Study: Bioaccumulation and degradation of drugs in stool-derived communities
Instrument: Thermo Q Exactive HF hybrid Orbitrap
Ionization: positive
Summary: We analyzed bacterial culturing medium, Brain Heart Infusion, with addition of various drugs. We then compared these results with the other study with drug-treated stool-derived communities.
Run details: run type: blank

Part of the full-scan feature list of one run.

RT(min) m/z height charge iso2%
1.16 154.0860 4.2e4 - -
1.16 88.0974 4.2e4 - -
1.17 218.1540 4.0e5 - -
1.17 124.0395 2.2e5 - -
1.17 183.0305 1.2e5 - -
1.17 237.1696 1.1e5 - -
1.17 140.0430 1.0e5 - -
1.17 536.1652 6.5e4 - -
1.17 96.9722 6.5e4 - -
1.18 121.0843 7.5e4 - -
1.18 111.5218 5.8e4 - -
1.18 214.1014 1.7e5 - -
1.18 345.8943 1.4e5 - -
1.19 409.8204 7.4e4 - -
1.19 207.0876 6.2e4 - -
1.19 319.8890 6.1e4 - -
1.19 77.9993 5.8e4 - -
1.19 168.9196 5.6e4 - -
1.19 189.1136 5.5e4 - -
1.19 140.9913 4.6e4 - -
1.20 137.1074 1.4e5 - -
1.20 183.0007 7.6e4 - -
1.20 96.0811 6.9e4 - -
1.20 310.2224 6.4e4 - -
1.20 173.1284 6.3e4 - -
1.20 322.8833 5.2e4 - -
1.20 161.1172 5.0e4 - -
1.20 156.1384 3.4e5 - -
1.20 202.9750 1.3e5 - -
1.20 184.9893 1.1e5 - -
1.20 267.1720 8.1e4 - -
1.20 397.7932 5.1e4 - -
1.21 223.0536 1.1e5 - -
1.21 77.0394 1.1e5 - -
1.21 240.9906 1.0e5 - -
1.21 610.6246 7.0e4 - -
1.21 184.1333 6.1e4 - -
1.21 93.0741 5.9e4 - -
1.22 709.5143 1.0e5 - -
1.22 415.2115 9.3e4 - -
1.22 117.0912 8.4e4 - -
1.22 146.0601 7.4e4 - -
1.22 152.1070 7.2e4 - -
1.22 219.1573 7.1e4 - -
1.22 169.0859 5.1e4 - -
1.22 385.3507 1.4e5 - -
1.22 139.0502 1.0e5 - -
1.22 214.1480 8.8e4 - -
1.22 345.8476 6.4e4 - -
1.23 196.1548 9.4e4 - -
1.23 232.9888 5.7e4 - -
1.24 172.1332 1.7e5 - -
1.24 196.1859 5.7e4 - -
1.24 449.8141 4.7e4 - -
1.25 141.0659 8.6e4 - -
1.25 395.7956 7.7e4 - -
1.25 245.1286 7.7e4 - -
1.25 186.1850 7.6e4 - -
1.25 460.2698 7.0e4 - -
1.25 214.0739 6.5e4 - -
1.25 124.0925 6.3e4 - -
1.25 133.9271 5.0e4 - -
1.25 372.9780 1.2e5 - -
1.25 138.0550 8.4e4 - -
1.25 188.1282 7.9e4 - -
1.25 112.0953 5.9e4 - -
1.25 222.0165 4.5e4 - -
1.26 198.1767 1.8e5 - -
1.26 182.9945 1.5e5 - -
1.26 196.1798 1.5e5 - -
1.26 213.1487 7.7e4 - -
1.26 173.1283 5.2e4 - -
1.26 272.1503 5.1e4 - -
1.27 181.1628 1.3e5 - -
1.27 117.1024 9.0e4 - -
1.27 582.5933 8.8e4 - -
1.27 197.1675 7.9e4 - -
1.27 246.2428 7.7e4 - -
1.27 208.1810 6.5e4 - -
1.27 256.1755 6.2e4 - -
1.27 133.0318 6.2e4 - -
1.27 198.1329 5.6e4 - -
1.27 140.1264 5.3e4 - -
1.27 158.1540 5.7e5 - -
1.27 182.1539 3.8e5 - -
1.27 77.0393 1.2e5 - -
1.27 136.1122 9.7e4 - -
1.27 179.1431 9.5e4 - -
1.27 208.1909 5.9e4 - -
1.27 190.0975 5.7e4 - -
1.27 408.3683 5.3e4 - -
1.28 438.3789 8.1e4 - -
1.28 271.1667 7.8e4 - -
1.28 189.1135 6.2e4 - -
1.28 350.3265 5.4e4 - -
1.28 178.0354 5.2e4 - -
1.28 180.1019 5.2e4 - -
1.28 235.1690 4.4e4 - -
1.29 69.0452 8.0e4 - -
1.29 82.0656 6.9e4 - -
1.29 304.9165 6.2e4 - -
1.30 214.0699 7.8e4 - -
1.30 420.3184 6.0e4 - -
1.30 182.9622 5.6e4 - -
1.30 134.1176 5.3e4 - -
1.30 163.0973 5.2e4 - -
1.30 77.0394 1.6e5 - -
1.30 174.1278 9.1e4 - -
1.30 132.0960 8.4e4 - -
1.30 95.9738 7.2e4 - -
1.30 98.9845 7.1e4 - -
1.30 177.1485 7.0e4 - -
1.30 77.9993 5.2e4 - -
1.31 205.0860 8.5e4 - -
1.31 158.9724 6.5e4 - -
1.31 126.0916 6.0e4 - -
1.31 143.1260 5.3e4 - -
1.31 243.0175 4.7e4 - -
1.32 198.1768 1.9e5 - -
1.32 99.0140 9.2e4 - -
1.32 263.0577 8.7e4 - -
1.32 214.1490 8.1e4 - -
1.32 214.1094 6.6e4 - -
1.32 159.1493 5.9e4 - -
1.32 184.9893 7.8e4 - -
1.32 182.9712 6.0e4 - -
1.33 142.9614 1.9e5 - -
1.33 98.9619 4.5e4 - -
1.34 170.1540 6.8e5 1 -
1.34 565.5668 3.5e5 - -
1.34 680.4804 3.2e5 - -
1.34 196.1592 1.5e5 - -
1.34 214.1018 1.4e5 - -
1.34 153.1274 1.4e5 - -
1.34 201.9758 9.5e4 - -
1.34 109.1014 7.5e4 - -
1.34 199.0803 7.4e4 - -
1.34 295.8706 6.4e4 - -
1.34 536.1654 6.3e4 - -
1.34 264.1959 6.2e4 - -
1.34 103.0545 5.9e4 - -
1.34 134.1061 5.5e4 - -
1.34 77.0395 1.2e5 - -
1.34 231.1704 1.0e5 - -
1.34 120.0558 9.9e4 - -
1.34 375.2619 8.5e4 - -
1.34 610.6241 7.9e4 - -
1.34 380.3369 7.4e4 - -
1.34 330.2639 6.4e4 - -
1.34 102.1091 5.5e4 - -
1.34 112.0508 5.1e4 - -
1.34 344.2282 5.1e4 - -
1.34 133.9271 5.0e4 - -
1.34 191.1281 4.8e4 - -
1.35 214.0336 9.2e4 - -
1.35 196.1180 9.1e4 - -
1.35 241.0018 8.8e4 - -
1.35 149.1172 5.6e4 - -
1.35 363.1724 5.2e4 - -
1.36 394.3527 7.5e4 - -
1.36 163.1295 7.4e4 - -
1.36 358.9625 7.0e4 - -
1.36 187.9847 6.0e4 - -
1.36 145.1053 4.2e4 - -
1.36 316.8914 8.0e4 - -
1.36 141.0910 5.4e4 - -
1.36 173.9600 5.3e4 - -
1.37 288.1959 5.1e5 1 -
1.37 191.9622 3.8e5 - -
1.37 185.1148 1.3e5 - -
1.37 186.1853 7.5e4 - -
1.37 175.0826 6.5e4 - -
1.37 102.1470 5.3e4 - -
1.37 145.1223 5.2e4 - -
1.37 212.1029 5.0e4 - -
1.37 96.0811 4.7e4 - -
1.37 195.1380 4.1e4 - -
1.38 70.0656 3.5e5 - -
1.38 182.9949 1.4e5 - -
1.38 183.0322 8.8e4 - -
1.38 87.0557 7.8e4 - -
1.38 173.0008 7.1e4 - -
1.38 226.1803 6.5e4 - -
1.38 196.1531 4.3e4 - -
1.39 183.9849 1.2e5 - -
1.39 282.2065 1.0e5 - -
1.39 156.1020 7.8e4 - -
1.39 214.0701 5.4e4 - -
1.39 337.1207 4.3e4 - -
1.39 159.0304 5.5e4 - -
1.39 111.0807 4.7e4 - -
1.39 188.1070 4.2e4 - -
1.40 336.3109 1.1e5 - -
1.40 139.0502 1.1e5 - -
1.40 169.0972 7.0e4 - -
1.40 117.0912 6.8e4 - -
1.40 153.1023 6.5e4 - -
1.40 393.2199 6.4e4 - -
1.40 83.0860 6.3e4 - -
1.40 243.0177 5.9e4 - -
1.40 526.4321 4.4e4 - -
1.41 196.1613 1.3e5 - -
1.41 117.0742 8.3e4 - -
1.41 207.1593 5.0e4 - -
1.41 184.1082 4.8e4 - -
1.41 102.1090 4.6e4 - -
1.41 681.4835 1.3e5 - -
1.41 232.9889 8.3e4 - -
1.41 178.0355 5.2e4 - -
1.41 134.1061 4.4e4 - -
1.42 94.0655 1.3e5 - -
1.42 199.9957 1.1e5 - -
1.42 137.0710 8.8e4 - -
1.42 280.1625 8.5e4 - -
1.42 132.0962 7.9e4 - -
1.42 536.1655 7.1e4 - -
1.42 152.9949 5.6e4 - -
1.43 406.3294 8.3e4 - -
1.43 254.1399 7.3e4 - -
1.43 350.3266 6.4e4 - -
1.43 148.1122 5.7e4 - -
1.43 213.1598 5.5e4 - -
1.43 77.0393 1.0e5 - -
1.43 294.2065 7.1e4 - -
1.44 125.0904 7.5e5 - -
1.44 158.1176 6.6e5 - -
1.44 123.0918 3.9e5 - -
1.44 200.1920 1.0e5 - -
1.44 133.0991 7.3e4 - -
1.44 191.1280 5.2e4 - -
1.45 207.1241 8.3e5 1 -
1.45 384.3473 6.3e5 - -
1.45 537.5355 4.1e5 - -
1.45 228.1959 3.3e5 - -
1.45 141.9834 2.8e5 - -
1.45 196.1803 1.7e5 - -
1.45 182.9946 1.4e5 - -
1.45 262.1804 1.1e5 - -
1.45 593.5980 9.5e4 - -
1.45 183.1017 8.5e4 - -
1.45 408.3684 7.3e4 - -
1.45 230.2477 6.6e4 - -
1.45 174.9570 6.2e4 - -
1.45 133.0319 5.8e4 - -
1.45 189.1134 5.2e4 - -
1.45 141.0911 5.1e4 - -
1.45 198.2363 4.2e4 - -
1.45 338.3418 4.9e5 1 -
1.45 308.8579 8.4e4 - -
1.45 271.1666 7.0e4 - -
1.45 420.3186 7.0e4 - -
1.45 102.1468 5.7e4 - -
1.45 112.0508 5.3e4 - -
1.45 161.1173 4.5e4 - -
1.45 165.0911 3.3e4 - -
1.46 212.1646 1.3e5 - -
1.46 196.2198 9.0e4 - -
1.46 199.1693 5.9e4 - -
1.46 358.2014 5.0e4 - -
1.47 193.1085 1.7e5 - -
1.47 144.0656 7.8e4 - -
1.47 171.9931 5.5e4 - -
1.47 139.0754 5.3e4 - -
1.47 344.2283 4.9e4 - -
1.47 325.2013 4.6e4 - -
1.47 336.3260 4.1e4 - -
1.48 124.0814 9.2e4 - -
1.48 337.1210 8.0e4 - -
1.48 99.0139 7.3e4 - -
1.48 172.0969 6.8e4 - -
1.48 311.1853 6.3e4 - -
1.48 229.1992 5.6e4 - -
1.48 245.1286 5.5e4 - -
1.48 142.9620 1.7e5 - -
1.48 250.9726 1.1e5 - -
1.49 196.1591 1.5e5 - -
1.49 138.1027 7.8e4 - -
1.49 214.0705 6.3e4 - -
1.49 82.0656 6.2e4 - -
1.49 117.0912 5.8e4 - -
1.49 196.1834 5.6e4 - -
1.49 196.1525 5.4e4 - -
1.49 77.9993 5.1e4 - -
1.49 433.2417 4.9e4 - -
1.49 182.9714 4.8e4 - -
1.49 310.3107 4.8e4 - -
1.50 139.0502 1.4e5 - -
1.50 193.9593 1.2e5 - -
1.50 172.1526 1.2e5 - -
1.50 214.1466 1.1e5 - -
1.50 168.1231 9.7e4 - -
1.50 244.1908 9.2e4 - -
1.50 167.0816 6.7e4 - -
1.50 77.0395 1.2e5 - -
1.50 132.0961 9.6e4 - -
1.51 214.1004 1.6e5 - -
1.51 282.2792 7.8e4 - -
1.51 190.0976 6.3e4 - -
1.51 169.1224 5.7e4 - -
1.51 189.1486 5.4e4 - -
1.51 174.9571 4.7e4 - -
1.52 134.0602 6.5e4 - -
1.52 316.2846 4.9e4 - -
1.52 187.9845 4.5e4 - -
1.52 87.0921 8.5e4 - -
1.52 386.8742 7.9e4 - -
1.52 226.1803 6.7e4 - -
1.52 150.1278 6.5e4 - -
1.52 312.2170 6.4e4 - -
1.52 132.0657 5.4e4 - -
1.53 186.1489 2.4e5 - -
1.53 214.0340 1.1e5 - -
1.53 216.1384 8.4e4 - -
1.53 69.0704 7.5e4 - -
1.53 219.1573 7.2e4 - -
1.53 330.2640 7.0e4 - -
1.53 186.1852 7.0e4 - -
1.53 173.0009 7.0e4 - -
1.53 134.1064 5.2e4 - -
1.54 198.1768 2.1e5 - -
1.54 182.9757 1.6e5 - -
1.54 249.1346 1.5e5 - -
1.54 168.1384 7.5e4 - -
1.54 189.1234 7.1e4 - -
1.54 153.0912 7.1e4 - -
1.54 133.0318 6.6e4 - -
1.54 102.0665 6.3e4 - -
1.54 272.1505 5.9e4 - -
1.54 290.2688 5.7e4 - -
1.54 183.6808 5.5e4 - -
1.54 172.0970 5.5e4 - -
1.54 203.1389 5.1e4 - -
1.54 132.1085 5.1e4 - -
1.54 148.0969 4.4e4 - -
1.54 351.2354 6.8e4 - -
1.54 196.1549 6.6e4 - -
1.55 196.1612 1.3e5 - -
1.55 139.0866 7.8e4 - -
1.55 363.1723 5.3e4 - -
1.55 151.0866 4.9e4 - -
1.55 138.0550 4.8e4 - -
1.56 196.1802 1.6e5 - -
1.56 385.2455 1.1e5 - -
1.56 197.1675 7.3e4 - -
1.56 182.9985 7.2e4 - -
1.56 199.1442 6.9e4 - -
1.56 99.0920 6.6e4 - -
1.56 146.0601 6.3e4 - -
1.56 208.1908 5.6e4 - -
1.56 198.2363 4.6e4 - -
1.57 77.0395 1.3e5 - -
1.57 159.1209 8.5e4 - -
1.57 196.1206 8.4e4 - -
1.57 73.0653 7.3e4 - -
1.57 330.9309 7.1e4 - -
1.57 173.9599 5.2e4 - -
1.57 109.1015 7.7e4 - -
1.57 105.9542 7.3e4 - -
1.57 282.9103 6.7e4 - -
1.57 184.1332 6.1e4 - -
1.58 69.0452 1.0e5 - -
1.58 189.1132 4.1e4 - -
1.59 242.2842 2.3e5 - -
1.59 139.0501 1.2e5 - -
1.59 182.9402 1.1e5 - -
1.59 424.3637 6.3e4 - -
1.59 194.1177 5.6e4 - -
1.59 72.0449 1.8e5 - -
1.59 99.0140 1.1e5 - -
1.59 344.2280 6.1e4 - -
1.59 161.9697 5.9e4 - -
1.59 113.0599 5.3e4 - -
1.60 96.0447 2.7e5 - -
1.60 396.9029 2.0e5 - -
1.60 239.1489 1.1e5 - -
1.60 201.9759 6.6e4 - -
1.60 388.2542 6.6e4 - -
1.60 222.0164 6.0e4 - -
1.61 182.9755 2.0e5 - -
1.61 130.1228 1.3e5 - -
1.61 141.1023 1.1e5 - -
1.61 95.0607 9.1e4 - -
1.61 212.1490 4.3e4 - -
1.61 125.0822 2.3e5 - -
1.61 139.9986 1.4e5 - -
1.61 309.2272 7.4e4 - -
1.61 309.8953 5.9e4 - -
1.61 243.2876 4.3e4 - -
1.62 77.0394 1.5e5 - -
1.62 354.9320 1.0e5 - -
1.62 99.0134 8.5e4 - -
1.62 182.9980 8.4e4 - -
1.62 271.1663 7.6e4 - -
1.62 316.8912 6.5e4 - -
1.63 299.9126 2.5e5 - -
1.63 182.9936 2.3e5 - -
1.63 214.1014 1.8e5 - -
1.63 288.8912 1.4e5 - -
1.63 197.0009 9.9e4 - -
1.63 154.1227 8.4e4 - -
